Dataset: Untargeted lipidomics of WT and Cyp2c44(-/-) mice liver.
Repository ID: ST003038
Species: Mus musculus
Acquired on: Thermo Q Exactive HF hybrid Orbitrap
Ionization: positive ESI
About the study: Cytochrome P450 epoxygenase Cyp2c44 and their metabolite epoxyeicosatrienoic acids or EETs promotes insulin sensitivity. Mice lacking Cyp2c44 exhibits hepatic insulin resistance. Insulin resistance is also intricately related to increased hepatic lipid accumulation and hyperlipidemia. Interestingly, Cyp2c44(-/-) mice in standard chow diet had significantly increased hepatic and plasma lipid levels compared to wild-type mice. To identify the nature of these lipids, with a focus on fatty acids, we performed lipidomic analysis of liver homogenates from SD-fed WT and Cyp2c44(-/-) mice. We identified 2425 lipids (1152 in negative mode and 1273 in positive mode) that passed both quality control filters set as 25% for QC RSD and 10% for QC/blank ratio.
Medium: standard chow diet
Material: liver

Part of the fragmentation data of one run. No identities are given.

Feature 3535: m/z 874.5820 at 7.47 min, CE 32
86.096 19
125.000 10
184.073 100
874.582 26

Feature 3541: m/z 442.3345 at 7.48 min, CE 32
93.070 7
111.026 100
127.057 25
169.068 48

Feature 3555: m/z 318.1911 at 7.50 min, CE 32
95.085 29
97.065 95
99.044 100
101.060 45
109.065 23
109.101 22
113.059 39
115.075 36
123.080 28
137.096 22
157.085 42
283.154 24
301.163 33
318.187 59

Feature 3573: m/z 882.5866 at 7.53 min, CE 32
86.096 24
125.000 14
184.073 100
864.577 4
882.587 39

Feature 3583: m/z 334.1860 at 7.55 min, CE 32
69.070 29
95.085 36
97.065 100
99.044 33
101.060 53
109.065 38
109.101 21
111.080 26
113.060 61
115.075 36
123.080 25
131.070 27
169.086 25
334.182 68

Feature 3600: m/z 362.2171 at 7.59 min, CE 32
55.054 22
57.034 20
59.049 20
69.070 25
71.049 23
95.085 30
97.065 84
99.044 100
101.060 37
111.080 39
113.059 49
123.080 36
157.086 25
362.221 68

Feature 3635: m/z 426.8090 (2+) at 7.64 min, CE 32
81.070 6
86.096 17
93.070 7
95.049 13
95.085 6
107.085 6
125.000 10
135.080 17
171.057 39
184.073 100
331.263 7
387.288 9
426.808 53
669.546 11

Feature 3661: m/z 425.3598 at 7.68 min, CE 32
81.070 1
95.049 1
151.075 1
300.995 1
425.359 100

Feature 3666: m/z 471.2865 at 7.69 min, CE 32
57.070 2
69.070 2
71.085 2
81.070 2
83.086 2
84.081 3
95.086 2
97.101 2
109.101 3
123.042 2
123.117 2
209.077 1
300.984 2
471.287 100

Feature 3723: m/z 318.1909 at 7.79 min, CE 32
95.085 24
97.065 100
99.044 91
101.060 48
109.065 21
109.101 28
113.060 46
115.075 47
123.080 39
137.096 23
157.086 45
283.153 24
301.164 44
318.188 59

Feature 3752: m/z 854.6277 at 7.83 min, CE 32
86.096 21
125.000 12
184.073 100
854.630 24

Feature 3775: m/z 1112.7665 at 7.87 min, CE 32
85.101 5
149.023 5
184.072 4
327.078 9
369.088 32
425.150 14
447.344 7
481.213 24
537.275 66
593.339 26
649.402 100
650.405 6

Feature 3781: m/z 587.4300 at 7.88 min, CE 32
81.070 28
95.049 21
95.085 31
105.070 49
107.085 24
121.101 24
123.116 65
133.064 100
135.080 85
191.142 31
299.200 83
331.190 35
555.442 22
587.435 74

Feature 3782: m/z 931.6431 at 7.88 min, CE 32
485.301 100
486.306 5

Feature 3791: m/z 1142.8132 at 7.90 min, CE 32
184.073 15
300.982 7
327.078 18
381.124 13
383.141 18
437.187 13
439.202 9
493.251 5
495.266 7
511.259 24
551.330 6
567.322 36
623.385 26
679.449 100

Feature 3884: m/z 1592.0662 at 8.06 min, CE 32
124.999 13
184.073 100
185.076 6
830.570 41
831.573 40

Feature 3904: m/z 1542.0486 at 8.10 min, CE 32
124.999 11
184.073 100
780.554 71
804.554 4

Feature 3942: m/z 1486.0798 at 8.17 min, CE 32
124.999 11
184.073 100
1486.081 64

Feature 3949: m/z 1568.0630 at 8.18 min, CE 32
124.999 12
184.073 100
780.554 62
806.570 7

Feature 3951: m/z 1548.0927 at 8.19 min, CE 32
125.000 12
184.073 100
756.554 5
1548.097 64

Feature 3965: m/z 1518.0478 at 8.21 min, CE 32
125.000 11
184.073 100
756.554 31
780.554 38

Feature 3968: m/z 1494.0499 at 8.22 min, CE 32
125.000 11
184.073 100
756.554 65

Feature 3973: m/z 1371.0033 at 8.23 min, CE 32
125.000 12
184.073 100
782.570 61

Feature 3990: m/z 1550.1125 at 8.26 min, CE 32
124.999 12
184.073 100
185.076 6
1550.126 4

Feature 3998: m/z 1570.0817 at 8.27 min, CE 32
124.999 12
184.073 100
185.076 6
806.570 41
807.573 42

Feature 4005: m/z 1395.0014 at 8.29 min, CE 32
124.999 10
184.073 100
300.996 9
806.571 59
807.568 4

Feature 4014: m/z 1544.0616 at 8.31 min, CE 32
124.999 12
184.073 100
806.570 67
807.573 5

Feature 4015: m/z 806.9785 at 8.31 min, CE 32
86.096 18
125.000 10
184.073 100

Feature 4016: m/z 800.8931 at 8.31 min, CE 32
69.951 5
71.041 5
86.096 21
125.000 14
184.073 100
185.076 7
217.256 7
239.068 4
249.035 5
467.660 5
601.511 6

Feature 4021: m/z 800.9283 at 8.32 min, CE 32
65.053 6
71.934 5
86.096 23
124.999 9
153.915 5
160.990 6
184.073 100
300.980 20
373.695 5
465.882 5
601.517 8
631.142 6
715.129 5
757.651 5

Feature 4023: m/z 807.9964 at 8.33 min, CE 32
60.081 4
86.096 20
125.000 13
184.073 100
185.076 13

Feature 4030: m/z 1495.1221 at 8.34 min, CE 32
124.999 12
184.073 100
185.076 5
756.554 11

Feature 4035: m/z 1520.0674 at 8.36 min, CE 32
125.000 12
184.073 100
756.555 7
806.570 58

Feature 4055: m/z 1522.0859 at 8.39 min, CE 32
125.000 11
184.073 100
185.076 6
782.570 35
783.573 33
808.586 6
809.589 7

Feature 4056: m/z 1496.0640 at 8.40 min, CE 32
124.999 10
184.073 100
782.570 67
783.574 5

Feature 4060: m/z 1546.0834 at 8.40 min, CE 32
124.999 12
184.073 100
185.076 6
782.570 41
783.573 39

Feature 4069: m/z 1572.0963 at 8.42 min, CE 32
124.999 12
184.073 100
782.570 38
808.586 19

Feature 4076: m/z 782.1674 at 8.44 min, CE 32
60.081 4
86.096 18
125.000 10
184.073 100

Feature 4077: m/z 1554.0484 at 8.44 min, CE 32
117.070 8
119.085 8
124.999 13
131.085 12
184.073 100
185.076 12
623.503 89
624.507 70
649.519 93
650.522 82
764.523 49
765.526 50
790.544 69
791.547 69

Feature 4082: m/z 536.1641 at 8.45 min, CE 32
73.047 18
91.057 20
149.045 15
167.055 29
239.095 8
281.051 14
283.030 11
299.061 100
344.976 18
359.028 9
415.036 14
503.106 29
519.138 23
536.164 21

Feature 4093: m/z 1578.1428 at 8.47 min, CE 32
124.999 12
184.073 100
758.570 5
820.586 5
1578.144 74

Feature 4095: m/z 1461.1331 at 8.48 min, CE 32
124.999 11
184.073 100
703.575 6
1461.133 61

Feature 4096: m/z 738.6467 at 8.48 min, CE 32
86.096 16
125.000 9
184.073 100
738.647 14

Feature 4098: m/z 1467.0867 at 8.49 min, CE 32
125.000 10
184.073 100
185.076 7
703.575 33
704.579 27

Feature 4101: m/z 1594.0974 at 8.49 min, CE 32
124.999 11
184.073 100
758.570 53

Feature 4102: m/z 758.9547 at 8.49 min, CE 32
60.081 4
86.096 19
125.000 11
184.073 100

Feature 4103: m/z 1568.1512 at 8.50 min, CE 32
124.999 13
184.073 100
784.586 5
1568.155 70

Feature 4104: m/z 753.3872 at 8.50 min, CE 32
79.461 46
85.370 44
89.194 49
102.003 48
104.590 43
122.337 45
180.075 45
217.249 100

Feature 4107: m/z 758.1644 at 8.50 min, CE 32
60.081 4
86.096 19
124.999 11
184.073 100

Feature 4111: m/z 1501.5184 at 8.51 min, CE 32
108.970 6
114.228 5
124.999 16
184.073 100
185.076 10
223.425 5
300.982 10
301.016 5
316.865 6
385.188 5
417.162 5
605.790 5
738.647 17
1436.595 6

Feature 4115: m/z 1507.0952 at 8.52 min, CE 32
124.999 11
184.073 100
185.076 6
300.995 7
758.572 38
759.574 35

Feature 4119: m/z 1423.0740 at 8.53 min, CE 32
125.000 11
179.113 4
184.073 100
301.005 11
735.078 4
749.172 5
758.571 53
759.566 6

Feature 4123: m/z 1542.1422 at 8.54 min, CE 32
125.000 13
184.073 100
1542.143 70

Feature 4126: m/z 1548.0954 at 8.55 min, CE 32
124.999 11
184.073 100
758.570 38
784.585 33

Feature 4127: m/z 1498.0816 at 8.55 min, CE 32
124.999 10
184.073 100
758.570 74
759.572 4

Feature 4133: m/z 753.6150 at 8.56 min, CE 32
60.081 4
86.096 19
125.000 11
184.073 100
753.614 24

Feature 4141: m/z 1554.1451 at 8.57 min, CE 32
125.000 12
184.073 100
1554.145 69

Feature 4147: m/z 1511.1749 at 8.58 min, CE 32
125.000 12
184.073 100
1511.171 63

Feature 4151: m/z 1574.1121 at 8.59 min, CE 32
124.999 13
184.073 100
834.601 79
835.604 5

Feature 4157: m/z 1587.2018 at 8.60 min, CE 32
124.999 13
184.073 100
834.602 4
1587.201 76

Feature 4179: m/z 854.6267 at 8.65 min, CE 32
60.081 4
86.096 20
124.999 12
184.073 100
854.628 34

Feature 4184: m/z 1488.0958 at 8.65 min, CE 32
124.999 10
184.073 100
772.586 65

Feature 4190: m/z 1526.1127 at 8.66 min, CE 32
125.000 11
184.073 100
810.601 70
811.605 4

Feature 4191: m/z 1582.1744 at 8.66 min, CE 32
125.000 12
184.073 100
810.601 4
1582.177 76

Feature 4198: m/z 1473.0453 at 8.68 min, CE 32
125.000 11
184.073 100
810.602 72
811.604 6

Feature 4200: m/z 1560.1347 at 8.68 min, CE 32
124.999 12
184.073 100
185.076 6
810.601 40
811.605 41

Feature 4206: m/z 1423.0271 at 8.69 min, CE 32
125.000 12
184.073 100
760.586 66
761.589 5

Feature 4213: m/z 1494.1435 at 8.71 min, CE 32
125.000 11
184.073 100
1494.143 70

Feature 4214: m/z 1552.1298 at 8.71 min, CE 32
124.999 12
184.073 100
185.076 6
760.585 42
761.589 36

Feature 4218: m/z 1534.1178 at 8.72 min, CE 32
124.999 11
184.073 100
651.535 4
810.602 66

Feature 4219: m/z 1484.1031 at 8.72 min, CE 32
125.000 10
184.073 100
185.076 6
760.586 42
761.589 39

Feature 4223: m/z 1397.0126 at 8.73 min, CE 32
124.999 11
184.073 100
212.762 5
734.570 61
735.571 6

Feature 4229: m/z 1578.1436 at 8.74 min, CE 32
124.999 12
184.073 100
185.076 7
786.601 39
787.605 39

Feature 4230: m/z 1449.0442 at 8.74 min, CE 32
125.000 11
184.073 100
786.602 59
787.605 5

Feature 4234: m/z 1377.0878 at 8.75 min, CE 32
124.999 14
144.914 8
184.073 100
301.003 22
528.155 7
535.956 8
760.584 46
786.611 12

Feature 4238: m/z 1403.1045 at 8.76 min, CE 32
124.999 9
184.073 100
300.999 24
786.603 52
787.603 7

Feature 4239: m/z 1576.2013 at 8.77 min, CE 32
124.999 14
184.073 100
185.076 20
186.077 10
788.607 4
1576.201 85

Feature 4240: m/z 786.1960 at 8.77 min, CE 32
60.081 5
86.096 21
125.000 12
184.073 100

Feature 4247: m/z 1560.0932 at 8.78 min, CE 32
117.070 4
119.085 5
124.999 10
131.085 5
184.073 89
341.304 21
627.535 67
651.535 100
652.537 6
768.554 48
786.600 5
792.554 74
793.558 4

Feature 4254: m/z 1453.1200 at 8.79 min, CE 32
124.999 11
184.073 100
213.033 9
300.976 4
786.601 57
787.600 5
812.619 6

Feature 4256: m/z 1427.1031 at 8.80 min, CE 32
125.000 13
184.073 100
217.238 7
300.974 4
760.588 5
786.603 48

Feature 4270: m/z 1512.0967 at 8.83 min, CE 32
105.070 6
109.101 9
119.085 7
184.073 8
341.304 35
342.308 11
603.534 100
604.537 78
627.535 80
628.538 69
744.554 43
745.558 40
768.554 59
769.558 57

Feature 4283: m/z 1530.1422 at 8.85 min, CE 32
124.999 10
184.073 100
786.601 29
812.617 14

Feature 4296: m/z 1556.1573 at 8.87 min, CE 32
125.000 11
184.073 100
786.603 5
812.617 45

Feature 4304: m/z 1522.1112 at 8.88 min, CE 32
125.000 11
184.073 100
185.076 10
361.273 11
387.289 17
392.292 21
603.534 61
604.536 6
629.550 53
637.556 18
744.555 28
752.560 22
770.570 29
778.575 48

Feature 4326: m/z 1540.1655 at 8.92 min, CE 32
125.000 12
184.073 100
185.076 6
788.617 38
789.621 36

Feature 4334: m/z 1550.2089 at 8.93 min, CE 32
124.999 12
184.073 100
1550.205 70

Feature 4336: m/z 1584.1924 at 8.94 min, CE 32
125.000 11
184.073 100
788.617 65

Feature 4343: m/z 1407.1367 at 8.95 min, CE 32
124.999 11
184.073 100
215.030 7
215.053 8
788.619 57
789.620 5

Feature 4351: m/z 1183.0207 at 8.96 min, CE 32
86.096 17
95.049 9
125.000 11
184.073 100
185.076 16
267.211 29
300.984 13
313.274 17
337.273 16
523.450 14
541.457 9
575.501 16
773.556 12
774.555 11

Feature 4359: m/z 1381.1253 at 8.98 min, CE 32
125.000 11
184.073 100
188.992 7
300.963 12
301.000 25
337.094 8
763.605 11
788.621 9
789.623 19
804.417 9
